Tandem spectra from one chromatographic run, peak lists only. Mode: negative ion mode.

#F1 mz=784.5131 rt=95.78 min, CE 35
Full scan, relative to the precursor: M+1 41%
mz[279.253]=2;mz[281.200]=5;mz[415.301]=4;mz[417.207]=11;mz[419.413]=4;
mz[435.385]=4;mz[454.205]=10;mz[697.411]=100;mz[716.518]=4;mz[748.457]=3

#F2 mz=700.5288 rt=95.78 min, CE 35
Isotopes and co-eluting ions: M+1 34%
mz[255.174]=4;mz[279.201]=5;mz[281.285]=100;mz[418.368]=6;mz[436.343]=26;
mz[437.507]=2

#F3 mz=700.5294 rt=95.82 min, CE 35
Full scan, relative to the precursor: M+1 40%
mz[279.332]=4;mz[281.242]=100;mz[418.380]=4;mz[436.306]=19;mz[683.632]=2

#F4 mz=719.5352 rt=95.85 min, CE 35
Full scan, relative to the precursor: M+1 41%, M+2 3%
mz[660.588]=100;mz[661.602]=32

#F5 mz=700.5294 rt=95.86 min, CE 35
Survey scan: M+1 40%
mz[255.304]=3;mz[279.247]=5;mz[281.330]=100;mz[418.408]=6;mz[436.332]=23

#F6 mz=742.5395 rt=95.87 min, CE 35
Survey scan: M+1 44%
mz[279.277]=17;mz[281.192]=100;mz[282.287]=35;mz[283.354]=7;mz[284.333]=4;
mz[307.363]=2;mz[478.356]=9;mz[479.292]=6;mz[481.339]=3

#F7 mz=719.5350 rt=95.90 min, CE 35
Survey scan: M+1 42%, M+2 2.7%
mz[660.549]=100;mz[661.600]=31

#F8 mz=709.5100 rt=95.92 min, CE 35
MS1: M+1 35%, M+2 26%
mz[649.483]=2;mz[659.687]=100

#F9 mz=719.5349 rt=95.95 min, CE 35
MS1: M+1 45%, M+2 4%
mz[659.899]=12;mz[660.649]=100;mz[661.642]=38

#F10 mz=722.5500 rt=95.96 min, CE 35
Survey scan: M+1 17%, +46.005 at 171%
mz[661.033]=12;mz[661.634]=100;mz[662.612]=30

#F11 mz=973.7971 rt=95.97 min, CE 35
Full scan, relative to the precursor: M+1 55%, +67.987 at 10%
mz[659.552]=100

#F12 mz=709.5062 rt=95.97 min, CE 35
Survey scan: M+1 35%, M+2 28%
mz[648.314]=2;mz[649.457]=2;mz[659.647]=100

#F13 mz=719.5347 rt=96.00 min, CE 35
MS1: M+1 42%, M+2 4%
mz[659.580]=100

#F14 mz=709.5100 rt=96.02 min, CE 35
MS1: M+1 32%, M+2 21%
mz[648.441]=3;mz[649.471]=2;mz[659.587]=100

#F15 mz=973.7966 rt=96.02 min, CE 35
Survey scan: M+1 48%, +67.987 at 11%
mz[659.632]=100;mz[914.684]=4

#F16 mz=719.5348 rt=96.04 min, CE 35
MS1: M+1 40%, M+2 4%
mz[659.580]=100

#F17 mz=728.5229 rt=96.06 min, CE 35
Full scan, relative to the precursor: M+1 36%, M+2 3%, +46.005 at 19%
mz[269.204]=53;mz[281.298]=99;mz[391.215]=3;mz[397.686]=3;mz[428.196]=3;
mz[445.214]=3;mz[457.350]=3;mz[458.314]=3;mz[463.472]=8;mz[464.461]=4;
mz[466.192]=16;mz[466.852]=6;mz[476.288]=3;mz[478.503]=7;mz[682.513]=100;
mz[684.748]=2;mz[700.260]=6;mz[710.214]=9

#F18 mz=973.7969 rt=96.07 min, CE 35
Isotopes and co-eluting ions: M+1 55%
mz[659.590]=100;mz[914.635]=4

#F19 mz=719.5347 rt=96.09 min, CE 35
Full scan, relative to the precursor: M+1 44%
mz[659.569]=100;mz[682.542]=2

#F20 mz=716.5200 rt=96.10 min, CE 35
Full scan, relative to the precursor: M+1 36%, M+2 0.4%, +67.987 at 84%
mz[253.270]=100;mz[255.320]=29;mz[281.340]=83;mz[452.438]=13;mz[478.373]=4;
mz[480.484]=14;mz[663.440]=4;mz[697.579]=7;mz[698.599]=2;mz[699.813]=3

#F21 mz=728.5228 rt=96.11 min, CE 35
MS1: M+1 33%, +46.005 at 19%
mz[267.317]=33;mz[269.324]=35;mz[279.322]=100;mz[281.246]=46;mz[282.354]=20;
mz[283.264]=2;mz[293.361]=5;mz[462.682]=6;mz[463.493]=6;mz[464.547]=3;
mz[466.435]=13;mz[492.327]=4;mz[682.575]=40;mz[710.504]=8

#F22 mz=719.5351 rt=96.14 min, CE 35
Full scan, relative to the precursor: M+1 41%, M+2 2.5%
mz[659.607]=100;mz[660.585]=8

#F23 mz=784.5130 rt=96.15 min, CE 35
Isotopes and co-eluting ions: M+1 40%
mz[279.269]=2;mz[281.280]=4;mz[415.314]=3;mz[417.262]=14;mz[418.367]=4;
mz[419.484]=6;mz[435.397]=5;mz[454.186]=42;mz[455.215]=28;mz[697.516]=100;
mz[698.545]=75;mz[716.521]=3;mz[748.839]=3;mz[749.613]=6

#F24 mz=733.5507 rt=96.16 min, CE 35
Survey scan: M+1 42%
mz[645.483]=4;mz[646.452]=2;mz[673.561]=100;mz[696.350]=2

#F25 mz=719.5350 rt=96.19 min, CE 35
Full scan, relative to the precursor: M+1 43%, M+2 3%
mz[659.594]=100;mz[660.520]=3

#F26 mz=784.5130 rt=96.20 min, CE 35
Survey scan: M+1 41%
mz[279.296]=3;mz[283.314]=3;mz[415.292]=6;mz[417.301]=10;mz[419.386]=5;
mz[435.291]=3;mz[454.200]=42;mz[697.439]=100;mz[716.590]=4;mz[748.514]=8

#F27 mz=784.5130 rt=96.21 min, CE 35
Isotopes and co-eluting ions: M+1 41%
mz[279.158]=5;mz[413.254]=3;mz[415.372]=5;mz[416.478]=2;mz[417.365]=11;
mz[418.289]=5;mz[419.308]=5;mz[454.232]=33;mz[455.314]=22;mz[697.444]=100;
mz[698.456]=73;mz[748.919]=2;mz[749.622]=5

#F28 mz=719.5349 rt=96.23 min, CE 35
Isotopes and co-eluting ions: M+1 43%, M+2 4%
mz[659.602]=100;mz[660.686]=3

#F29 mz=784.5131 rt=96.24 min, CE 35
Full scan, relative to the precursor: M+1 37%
mz[281.229]=5;mz[283.268]=2;mz[415.383]=4;mz[417.328]=12;mz[419.376]=3;
mz[435.412]=2;mz[454.291]=84;mz[697.413]=100;mz[716.629]=4;mz[748.497]=13

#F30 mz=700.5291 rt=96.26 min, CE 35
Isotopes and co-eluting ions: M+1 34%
mz[279.234]=4;mz[281.253]=100;mz[418.412]=4;mz[436.472]=22;mz[654.643]=3

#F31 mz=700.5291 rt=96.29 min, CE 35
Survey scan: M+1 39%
mz[279.315]=6;mz[281.346]=100;mz[418.425]=3;mz[436.477]=21

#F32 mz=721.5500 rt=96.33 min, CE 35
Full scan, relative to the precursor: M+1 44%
mz[659.759]=8;mz[660.640]=100;mz[661.601]=40

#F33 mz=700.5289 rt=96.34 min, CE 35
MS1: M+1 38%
mz[279.328]=3;mz[281.285]=100;mz[418.447]=3;mz[436.381]=23

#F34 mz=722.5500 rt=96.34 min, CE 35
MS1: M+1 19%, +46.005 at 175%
mz[661.598]=100;mz[662.586]=24

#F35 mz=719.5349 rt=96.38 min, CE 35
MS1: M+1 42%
mz[659.939]=10;mz[660.669]=100;mz[661.594]=49

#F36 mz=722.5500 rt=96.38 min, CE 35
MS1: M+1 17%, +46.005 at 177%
mz[661.579]=100;mz[662.687]=27

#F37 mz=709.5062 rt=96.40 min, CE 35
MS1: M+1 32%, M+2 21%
mz[648.333]=2;mz[659.618]=100

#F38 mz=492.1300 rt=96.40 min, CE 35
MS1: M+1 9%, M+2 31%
mz[454.268]=41;mz[455.254]=23;mz[456.239]=100;mz[473.404]=2

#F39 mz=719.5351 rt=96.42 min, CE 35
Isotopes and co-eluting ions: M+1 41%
mz[660.602]=100;mz[661.598]=48

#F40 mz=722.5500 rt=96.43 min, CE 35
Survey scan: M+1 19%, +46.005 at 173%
mz[661.586]=100;mz[662.578]=26

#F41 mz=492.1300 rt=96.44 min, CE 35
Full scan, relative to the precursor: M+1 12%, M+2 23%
mz[295.324]=6;mz[454.242]=47;mz[455.242]=21;mz[456.232]=100

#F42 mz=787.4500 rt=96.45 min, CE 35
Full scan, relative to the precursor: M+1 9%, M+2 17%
mz[441.234]=3;mz[454.234]=12;mz[455.357]=14;mz[456.250]=100;mz[457.268]=23;
mz[699.427]=6;mz[748.520]=4;mz[749.626]=4;mz[750.475]=8;mz[751.564]=8

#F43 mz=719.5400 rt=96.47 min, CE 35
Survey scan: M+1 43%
mz[659.580]=100

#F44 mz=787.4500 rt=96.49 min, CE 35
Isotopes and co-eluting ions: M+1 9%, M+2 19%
mz[441.372]=2;mz[454.218]=10;mz[455.468]=18;mz[456.220]=100;mz[457.288]=24;
mz[698.460]=2;mz[699.375]=8;mz[748.508]=6;mz[749.597]=5;mz[750.555]=9;
mz[751.490]=5

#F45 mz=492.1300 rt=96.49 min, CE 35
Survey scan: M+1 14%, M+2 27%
mz[454.219]=40;mz[455.263]=30;mz[456.236]=100

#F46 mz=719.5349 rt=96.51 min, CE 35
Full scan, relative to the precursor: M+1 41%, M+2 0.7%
mz[659.578]=100

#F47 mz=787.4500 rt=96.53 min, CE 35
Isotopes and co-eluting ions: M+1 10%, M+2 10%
mz[441.408]=3;mz[454.189]=10;mz[455.262]=16;mz[456.251]=100;mz[457.188]=25;
mz[699.358]=10;mz[748.524]=5;mz[749.477]=4;mz[750.538]=10;mz[751.575]=6

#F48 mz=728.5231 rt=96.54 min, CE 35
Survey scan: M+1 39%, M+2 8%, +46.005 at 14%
mz[253.183]=3;mz[269.308]=35;mz[279.324]=100;mz[281.340]=45;mz[398.155]=2;
mz[462.351]=6;mz[463.437]=8;mz[464.400]=4;mz[466.410]=17;mz[478.309]=3;
mz[681.691]=4;mz[682.605]=14;mz[710.568]=5

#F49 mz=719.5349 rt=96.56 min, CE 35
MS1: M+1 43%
mz[659.567]=100

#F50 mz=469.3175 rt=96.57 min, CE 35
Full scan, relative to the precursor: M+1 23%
mz[157.011]=8;mz[341.695]=2;mz[357.405]=3;mz[389.381]=7;mz[409.388]=17;
mz[425.403]=7;mz[426.228]=3;mz[433.256]=12;mz[434.321]=16;mz[451.410]=100;
mz[452.541]=5

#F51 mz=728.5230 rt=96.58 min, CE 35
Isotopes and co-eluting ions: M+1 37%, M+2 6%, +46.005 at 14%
mz[267.292]=30;mz[279.285]=100;mz[281.276]=47;mz[282.329]=25;mz[293.296]=3;
mz[462.471]=3;mz[463.430]=4;mz[464.324]=4;mz[466.416]=17;mz[478.424]=4;
mz[670.606]=2;mz[682.463]=20;mz[692.664]=2;mz[710.479]=2

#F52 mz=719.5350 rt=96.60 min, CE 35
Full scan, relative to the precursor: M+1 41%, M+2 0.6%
mz[659.590]=100;mz[660.563]=8

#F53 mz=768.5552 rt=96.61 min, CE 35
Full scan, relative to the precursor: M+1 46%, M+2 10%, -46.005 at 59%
mz[283.329]=31;mz[305.353]=100;mz[307.312]=17;mz[478.310]=2;mz[480.479]=14;
mz[700.616]=5

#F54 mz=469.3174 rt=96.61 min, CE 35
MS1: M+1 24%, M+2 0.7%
mz[156.992]=6;mz[175.099]=3;mz[307.242]=2;mz[323.193]=3;mz[361.300]=4;
mz[363.276]=2;mz[368.893]=3;mz[407.390]=12;mz[409.151]=18;mz[411.353]=3;
mz[419.355]=3;mz[425.323]=5;mz[431.401]=2;mz[433.091]=27;mz[434.332]=28;
mz[450.877]=27;mz[451.513]=100;mz[452.293]=12

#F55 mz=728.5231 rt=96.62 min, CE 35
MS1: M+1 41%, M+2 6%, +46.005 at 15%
mz[267.173]=31;mz[269.265]=47;mz[279.206]=100;mz[293.300]=5;mz[463.395]=6;
mz[466.395]=20;mz[478.458]=4;mz[682.499]=22;mz[684.551]=2;mz[692.178]=2;
mz[696.425]=2;mz[709.991]=4;mz[710.644]=4

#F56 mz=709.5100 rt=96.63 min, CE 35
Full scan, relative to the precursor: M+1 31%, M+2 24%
mz[648.472]=3;mz[659.602]=100

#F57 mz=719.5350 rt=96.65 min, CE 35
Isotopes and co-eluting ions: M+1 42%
mz[659.571]=100;mz[660.652]=7

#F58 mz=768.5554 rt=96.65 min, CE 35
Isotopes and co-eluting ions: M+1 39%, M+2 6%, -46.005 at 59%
mz[281.226]=4;mz[305.263]=100;mz[479.881]=5;mz[480.551]=12;mz[700.548]=5

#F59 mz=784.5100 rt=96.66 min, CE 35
mz[281.294]=2;mz[415.313]=2;mz[417.419]=5;mz[419.272]=3;mz[439.254]=4;
mz[454.196]=100;mz[697.454]=42;mz[716.650]=2;mz[748.022]=6;mz[748.630]=15

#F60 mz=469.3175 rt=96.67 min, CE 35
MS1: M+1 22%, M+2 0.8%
mz[157.072]=7;mz[174.862]=6;mz[200.877]=4;mz[217.817]=9;mz[225.917]=3;
mz[351.132]=4;mz[365.700]=3;mz[389.404]=6;mz[407.412]=7;mz[409.396]=14;
mz[425.461]=9;mz[426.347]=4;mz[431.213]=4;mz[433.313]=37;mz[434.432]=36;
mz[450.729]=34;mz[451.498]=100;mz[452.414]=4

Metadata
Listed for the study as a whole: food metagenome, blank sample
Instrument: LTQ-FT (Thermo Fisher Scientific)
This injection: food: Cheeses (processed); organism: food metagenome
Dataset: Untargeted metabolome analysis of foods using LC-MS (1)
